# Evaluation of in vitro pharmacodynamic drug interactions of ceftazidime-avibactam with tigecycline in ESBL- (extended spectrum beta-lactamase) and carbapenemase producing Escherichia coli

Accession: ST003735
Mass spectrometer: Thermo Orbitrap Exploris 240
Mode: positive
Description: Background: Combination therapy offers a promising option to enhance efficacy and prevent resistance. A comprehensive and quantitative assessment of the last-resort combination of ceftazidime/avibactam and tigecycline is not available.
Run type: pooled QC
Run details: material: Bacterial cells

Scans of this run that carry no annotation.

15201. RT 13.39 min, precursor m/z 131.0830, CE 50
strong (>30%): 85.084
medium (5-30%): 84.081

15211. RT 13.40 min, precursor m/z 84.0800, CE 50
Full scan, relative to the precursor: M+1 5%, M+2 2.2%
strong (>30%): 84.081
medium (5-30%): 56.049
weak (<5%): 42.034 55.054 67.054

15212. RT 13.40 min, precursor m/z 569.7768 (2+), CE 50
strong (>30%): 228.407
medium (5-30%): 155.082 181.434 203.050 228.438 355.902 372.225 381.416 597.443 644.478

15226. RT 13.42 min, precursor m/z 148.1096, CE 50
strong (>30%): 84.081 85.084
medium (5-30%): 131.090

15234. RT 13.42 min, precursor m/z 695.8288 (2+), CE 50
strong (>30%): 228.425 695.826
medium (5-30%): 154.954 171.077 228.394 252.687 582.302 582.802 967.275 1006.444

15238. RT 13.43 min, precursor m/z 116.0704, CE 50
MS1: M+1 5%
strong (>30%): 70.065
medium (5-30%): 116.070

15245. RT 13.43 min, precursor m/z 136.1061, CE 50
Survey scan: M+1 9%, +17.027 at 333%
strong (>30%): 89.097
medium (5-30%): 91.054 136.106
weak (<5%): 59.059 119.050

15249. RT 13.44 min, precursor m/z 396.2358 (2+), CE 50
strong (>30%): 84.081 228.406
medium (5-30%): 93.225 94.660 102.055 114.609 228.438 417.128

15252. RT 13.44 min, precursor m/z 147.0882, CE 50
strong (>30%): 84.081
medium (5-30%): 130.086
weak (<5%): 56.049

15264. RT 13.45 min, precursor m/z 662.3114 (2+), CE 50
strong (>30%): 228.397 228.427
medium (5-30%): 187.108 268.236 295.515 484.291 491.732 660.205 903.707 1155.959

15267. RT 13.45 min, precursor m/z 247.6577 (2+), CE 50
strong (>30%): 70.065 84.081 228.426
medium (5-30%): 74.060 110.071 129.102 130.087 147.113 156.077 228.395

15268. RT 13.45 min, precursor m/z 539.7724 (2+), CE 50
strong (>30%): 228.417
medium (5-30%): 130.901 183.906 337.727 494.133 539.772 705.353

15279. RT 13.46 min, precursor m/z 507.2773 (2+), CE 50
strong (>30%): 143.081 143.118 171.077 228.427 413.712 422.226 507.280 826.413
medium (5-30%): 115.087 713.366

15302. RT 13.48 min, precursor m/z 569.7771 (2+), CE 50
strong (>30%): 228.418
medium (5-30%): 124.244 127.086

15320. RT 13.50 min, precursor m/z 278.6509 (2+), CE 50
strong (>30%): 70.065 125.071 153.066 175.119 195.076 228.399 228.430
medium (5-30%): 84.081 303.177 354.192

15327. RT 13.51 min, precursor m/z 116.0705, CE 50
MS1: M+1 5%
strong (>30%): 70.065
medium (5-30%): 116.070

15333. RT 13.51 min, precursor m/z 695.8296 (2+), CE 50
strong (>30%): 228.424 695.829
medium (5-30%): 202.466 228.393 686.326 1382.986

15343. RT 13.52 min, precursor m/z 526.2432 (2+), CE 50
strong (>30%): 228.424
medium (5-30%): 128.023 138.033 206.741 228.375 228.481 766.352

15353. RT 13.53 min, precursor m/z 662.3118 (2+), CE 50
strong (>30%): 187.108 221.756 228.406 228.436 245.424 280.192 505.252 571.531 722.997 1308.328

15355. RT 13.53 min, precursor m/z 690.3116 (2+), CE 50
strong (>30%): 171.076 187.108 228.402 228.432 286.104 336.798 425.178 454.234 628.272 722.299

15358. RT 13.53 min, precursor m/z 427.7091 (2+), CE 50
strong (>30%): 228.396 228.428
medium (5-30%): 106.676 115.719 127.087 155.045 221.880 232.144 247.196 483.195

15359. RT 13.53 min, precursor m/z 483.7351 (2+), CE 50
strong (>30%): 228.426
medium (5-30%): 187.108 228.395 926.570

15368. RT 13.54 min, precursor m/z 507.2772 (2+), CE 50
strong (>30%): 143.118 228.424
medium (5-30%): 143.347 300.989 413.711 507.280 611.064 826.427

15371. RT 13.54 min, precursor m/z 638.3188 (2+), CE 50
strong (>30%): 228.416
medium (5-30%): 143.081 207.027 291.363 359.484 386.990 606.470 1090.506

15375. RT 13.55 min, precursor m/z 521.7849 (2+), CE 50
strong (>30%): 228.425
medium (5-30%): 114.992 129.102 228.394 383.405 565.307

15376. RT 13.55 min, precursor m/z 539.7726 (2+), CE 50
strong (>30%): 228.423
medium (5-30%): 141.750 352.382 797.414

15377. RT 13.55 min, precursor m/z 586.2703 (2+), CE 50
strong (>30%): 228.411
medium (5-30%): 187.109 228.470 265.693 311.040 524.441

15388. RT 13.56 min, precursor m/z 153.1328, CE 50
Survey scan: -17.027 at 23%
strong (>30%): 89.097
medium (5-30%): 42.972 84.081 136.106

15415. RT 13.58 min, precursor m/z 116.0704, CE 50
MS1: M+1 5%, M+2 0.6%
strong (>30%): 70.065
medium (5-30%): 116.071

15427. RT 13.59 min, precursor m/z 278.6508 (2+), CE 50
strong (>30%): 58.965 61.746 70.065 120.081 121.453 195.075 201.484 228.406 228.431

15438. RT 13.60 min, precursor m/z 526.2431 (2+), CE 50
strong (>30%): 110.071 189.087 228.400 228.432 766.347
medium (5-30%): 127.087 510.653 521.386 573.032 694.353

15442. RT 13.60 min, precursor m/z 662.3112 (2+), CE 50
strong (>30%): 187.109 228.406 228.437
medium (5-30%): 152.279 171.078 690.442

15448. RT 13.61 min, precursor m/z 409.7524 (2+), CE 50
strong (>30%): 129.102 203.103 228.408
medium (5-30%): 86.096 93.626 140.070 174.395 238.826 489.342 660.861

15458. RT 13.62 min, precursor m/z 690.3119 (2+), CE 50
strong (>30%): 228.403 228.436
medium (5-30%): 143.082 169.021 187.108 454.218 628.268 684.272 728.334 756.331

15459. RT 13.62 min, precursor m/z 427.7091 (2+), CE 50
strong (>30%): 115.086 129.102 130.086 155.045 228.423 311.148 411.210 483.196 583.254 611.257

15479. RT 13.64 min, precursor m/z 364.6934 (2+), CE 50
strong (>30%): 86.060 228.402 228.434
medium (5-30%): 84.081 112.088 143.082 366.878

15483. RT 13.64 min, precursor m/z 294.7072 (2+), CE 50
strong (>30%): 72.081 84.081 86.096 129.102 228.416
medium (5-30%): 85.595 95.166 130.086 245.253 405.024

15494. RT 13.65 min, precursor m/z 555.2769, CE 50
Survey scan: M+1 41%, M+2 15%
strong (>30%): 70.065 84.081 110.071 156.077

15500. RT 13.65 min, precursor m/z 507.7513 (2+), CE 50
strong (>30%): 228.415
medium (5-30%): 136.420 529.289 557.271 568.477

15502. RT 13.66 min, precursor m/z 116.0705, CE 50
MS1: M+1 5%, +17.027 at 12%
strong (>30%): 70.065
medium (5-30%): 116.070

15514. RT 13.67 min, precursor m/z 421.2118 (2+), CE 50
strong (>30%): 228.418
medium (5-30%): 96.482 105.135 169.586 187.108 600.925

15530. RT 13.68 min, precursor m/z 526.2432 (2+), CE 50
strong (>30%): 110.071 228.418
medium (5-30%): 178.135 223.155 231.558 698.864 766.342

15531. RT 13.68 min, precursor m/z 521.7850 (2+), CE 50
strong (>30%): 129.103 201.508 210.942 228.408 228.434 230.177 274.787 565.511 616.213 616.333

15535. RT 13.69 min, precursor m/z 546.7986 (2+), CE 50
strong (>30%): 127.086 228.417
medium (5-30%): 122.262 137.042 164.685 196.121 227.557 228.351 302.543

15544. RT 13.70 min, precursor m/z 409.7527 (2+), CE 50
strong (>30%): 129.103 228.402 228.434
medium (5-30%): 86.096 90.266 140.071 147.112 203.103 579.470

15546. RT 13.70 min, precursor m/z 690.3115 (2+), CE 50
strong (>30%): 228.398 228.430
medium (5-30%): 149.354 150.524 161.745 187.109 434.017 490.528 927.549 1167.405

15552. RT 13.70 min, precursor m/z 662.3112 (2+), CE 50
strong (>30%): 228.408
medium (5-30%): 209.040 245.425 259.135 264.907 286.150 289.581 385.272 475.957 864.785

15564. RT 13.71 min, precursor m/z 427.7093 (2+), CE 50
strong (>30%): 228.420 483.196
medium (5-30%): 129.102 155.045 368.171 558.814

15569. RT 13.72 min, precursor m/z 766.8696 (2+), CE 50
strong (>30%): 228.410
medium (5-30%): 171.077 183.385 235.960 337.379 620.661 1090.509

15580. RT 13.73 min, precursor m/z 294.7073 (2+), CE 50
strong (>30%): 72.081 84.081 86.096 129.102
medium (5-30%): 81.398 130.086 185.166 218.601 228.423 230.151

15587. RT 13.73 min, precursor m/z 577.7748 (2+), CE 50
strong (>30%): 129.103 228.414
medium (5-30%): 134.731 171.076 173.129 190.206 218.547 264.288 326.784 1027.545

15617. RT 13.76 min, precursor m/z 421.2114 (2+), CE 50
strong (>30%): 228.412
medium (5-30%): 94.591 434.658

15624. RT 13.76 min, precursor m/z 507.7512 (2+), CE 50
strong (>30%): 228.418
medium (5-30%): 162.697 201.489 228.377 275.657 707.562

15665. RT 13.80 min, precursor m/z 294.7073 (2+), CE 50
strong (>30%): 72.081 84.081 86.096 129.102
medium (5-30%): 130.086 147.113 185.165 228.418 230.150 376.258

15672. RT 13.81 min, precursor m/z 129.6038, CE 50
strong (>30%): 84.081
weak (<5%): 56.049 84.044

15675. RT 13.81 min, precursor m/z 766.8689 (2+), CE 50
strong (>30%): 228.400 228.432 1090.525
medium (5-30%): 187.070 441.636 479.984

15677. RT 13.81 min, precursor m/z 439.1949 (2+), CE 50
strong (>30%): 124.039 228.403 673.332
medium (5-30%): 112.999 123.010 129.103 228.388 228.446 299.457 708.106

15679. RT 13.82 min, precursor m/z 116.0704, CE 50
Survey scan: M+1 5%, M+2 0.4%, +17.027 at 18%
strong (>30%): 70.065
medium (5-30%): 116.071

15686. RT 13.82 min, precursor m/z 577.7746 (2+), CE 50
strong (>30%): 129.102 130.248 143.081 149.578 171.076 228.403 228.434 252.321 331.639 388.223

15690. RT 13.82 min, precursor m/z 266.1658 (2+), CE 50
strong (>30%): 84.081
medium (5-30%): 70.065 110.071 120.080 129.102 175.119 228.401 228.433 290.145 469.992

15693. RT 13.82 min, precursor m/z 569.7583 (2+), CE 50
strong (>30%): 228.401 228.429 386.170 523.132

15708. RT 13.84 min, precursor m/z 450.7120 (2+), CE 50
strong (>30%): 228.414
medium (5-30%): 95.011 145.616 315.170 441.895 620.153 628.358 682.305 704.034

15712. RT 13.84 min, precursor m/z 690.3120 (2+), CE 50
strong (>30%): 187.107 228.417
medium (5-30%): 149.072 171.078 228.363 228.475 370.658 628.267 798.321 926.404

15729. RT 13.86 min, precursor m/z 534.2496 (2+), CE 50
strong (>30%): 228.410 228.462
medium (5-30%): 159.417 164.970 194.743 228.353 279.438 413.167 481.249

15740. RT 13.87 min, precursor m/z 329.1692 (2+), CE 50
strong (>30%): 84.044 228.425
medium (5-30%): 70.065 84.081 89.790 90.947 129.102 129.733 384.772 554.726

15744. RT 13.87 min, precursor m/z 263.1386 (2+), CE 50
strong (>30%): 70.065
medium (5-30%): 56.049 84.081 86.097 110.071 228.420
weak (<5%): 61.000 71.321 348.733

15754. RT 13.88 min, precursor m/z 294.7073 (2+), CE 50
strong (>30%): 72.081 84.081 86.096 129.102
medium (5-30%): 84.044 91.110 130.085 162.399 228.404 228.429

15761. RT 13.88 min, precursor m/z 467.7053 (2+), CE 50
strong (>30%): 124.039 228.424 730.354
medium (5-30%): 171.077 182.563 263.203 315.996 884.844

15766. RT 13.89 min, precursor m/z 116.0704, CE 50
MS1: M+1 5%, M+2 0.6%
strong (>30%): 70.065
medium (5-30%): 116.070

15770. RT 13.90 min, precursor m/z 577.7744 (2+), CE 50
strong (>30%): 171.076 228.408 228.439 313.368 388.217 929.434
medium (5-30%): 131.627 140.883 203.555 218.041

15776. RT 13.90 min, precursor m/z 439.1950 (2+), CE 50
strong (>30%): 228.398 228.431
medium (5-30%): 100.233 123.985 124.039 129.103 310.494 862.713

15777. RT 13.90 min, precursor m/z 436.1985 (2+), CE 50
strong (>30%): 187.109 228.412 685.278
medium (5-30%): 94.569 174.378 222.663 387.657 478.975 550.629 552.626

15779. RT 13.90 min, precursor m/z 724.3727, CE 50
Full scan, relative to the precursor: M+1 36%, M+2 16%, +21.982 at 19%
strong (>30%): 112.086 127.087 169.109 176.193 346.933 511.243 537.529 724.376
medium (5-30%): 278.817

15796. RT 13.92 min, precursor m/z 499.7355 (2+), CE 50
strong (>30%): 228.406 228.437
medium (5-30%): 132.144 311.751 473.246

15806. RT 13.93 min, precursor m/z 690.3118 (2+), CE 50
strong (>30%): 143.081 171.076 187.107 228.418 448.200 454.229 628.270 798.342 926.401
medium (5-30%): 1193.514

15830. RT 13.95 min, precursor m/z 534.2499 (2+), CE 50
strong (>30%): 228.417
medium (5-30%): 153.282 198.658 456.835 481.249 839.654

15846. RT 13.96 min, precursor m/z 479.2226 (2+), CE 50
strong (>30%): 228.417
medium (5-30%): 106.215 127.087 352.808 714.315 884.959

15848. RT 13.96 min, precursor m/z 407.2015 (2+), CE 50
strong (>30%): 86.060 228.418
medium (5-30%): 123.772 155.300 159.737 216.485 230.930 407.200 628.843

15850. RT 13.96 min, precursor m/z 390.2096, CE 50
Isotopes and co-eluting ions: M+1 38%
strong (>30%): 63.895 70.065 84.081 129.103 158.093 390.207

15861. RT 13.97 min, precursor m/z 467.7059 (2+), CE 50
strong (>30%): 124.039 228.408 730.342
medium (5-30%): 115.087 194.783 313.148 321.779 368.973 792.831 836.758

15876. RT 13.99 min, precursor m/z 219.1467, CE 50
strong (>30%): 84.081 85.084
medium (5-30%): 130.106 131.090 202.127
weak (<5%): 56.049 74.060 129.102 130.087 148.117

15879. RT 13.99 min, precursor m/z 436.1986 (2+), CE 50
strong (>30%): 228.425
medium (5-30%): 123.404 192.647 203.289 228.394 519.524 537.529
weak (<5%): 98.286 133.973

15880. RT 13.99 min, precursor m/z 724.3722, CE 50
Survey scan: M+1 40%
strong (>30%): 724.363
medium (5-30%): 86.060 112.086 127.087 140.890 169.108 300.351 511.250 596.313

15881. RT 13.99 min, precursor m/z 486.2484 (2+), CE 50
strong (>30%): 228.419
medium (5-30%): 129.102 178.478 189.450 519.738 644.326 870.114

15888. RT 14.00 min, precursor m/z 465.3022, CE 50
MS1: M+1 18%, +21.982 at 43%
strong (>30%): 70.065 228.416
medium (5-30%): 80.552 84.081 114.342 114.521 119.747 228.358 228.472 449.656

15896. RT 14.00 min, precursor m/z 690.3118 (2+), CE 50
strong (>30%): 171.076 187.107 228.411 448.203 454.229 628.268 798.333 926.398
medium (5-30%): 143.081 1062.018

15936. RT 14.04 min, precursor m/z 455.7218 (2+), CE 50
strong (>30%): 228.409
medium (5-30%): 106.341 228.439 246.735 247.068 272.333 289.702 330.991
weak (<5%): 420.305

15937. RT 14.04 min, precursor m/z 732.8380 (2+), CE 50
strong (>30%): 228.426
medium (5-30%): 164.394 168.539 228.395 242.407 607.400 1144.617 1421.647

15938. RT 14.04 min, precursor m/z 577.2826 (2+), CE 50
strong (>30%): 129.102 130.087 147.113 173.129 228.417 262.140 377.169
medium (5-30%): 244.130 245.113 493.684

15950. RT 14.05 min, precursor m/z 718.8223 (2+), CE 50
strong (>30%): 228.417
medium (5-30%): 380.931

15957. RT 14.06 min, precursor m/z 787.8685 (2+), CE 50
strong (>30%): 228.378 228.427
medium (5-30%): 173.483 196.187 228.493 664.332 702.490 856.853

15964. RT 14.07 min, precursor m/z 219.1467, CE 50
strong (>30%): 84.081 85.084
medium (5-30%): 202.126
weak (<5%): 56.049 60.044 74.060 130.086 130.106 131.090 148.116

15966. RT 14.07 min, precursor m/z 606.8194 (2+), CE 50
strong (>30%): 171.076 228.404 228.437 797.437
medium (5-30%): 129.102 143.081 268.986 294.965 315.101 351.906

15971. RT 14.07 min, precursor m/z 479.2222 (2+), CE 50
strong (>30%): 228.417
medium (5-30%): 125.793 135.119 188.934 691.532 935.266

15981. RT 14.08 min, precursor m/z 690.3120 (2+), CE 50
strong (>30%): 143.082 171.076 187.108 228.414 357.176 454.233 586.956 628.279 745.921 798.321

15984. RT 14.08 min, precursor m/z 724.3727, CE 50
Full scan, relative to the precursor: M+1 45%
strong (>30%): 169.109 244.129 707.347 724.372
medium (5-30%): 112.087 127.087 197.103 207.209 428.722 511.251

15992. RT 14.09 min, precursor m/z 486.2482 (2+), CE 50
strong (>30%): 129.102 228.408 228.458
medium (5-30%): 145.062 148.684 173.055 203.003 313.274

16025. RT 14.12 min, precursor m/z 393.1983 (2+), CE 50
strong (>30%): 84.081 86.060 129.102 130.087 195.077 228.412
medium (5-30%): 104.396 153.067 398.183 568.249

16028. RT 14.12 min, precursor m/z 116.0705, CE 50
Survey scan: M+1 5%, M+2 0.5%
strong (>30%): 70.065
medium (5-30%): 116.070

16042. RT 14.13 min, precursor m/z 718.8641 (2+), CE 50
strong (>30%): 228.417 718.869
medium (5-30%): 171.077 187.108 225.205 487.092 1194.145 1418.935
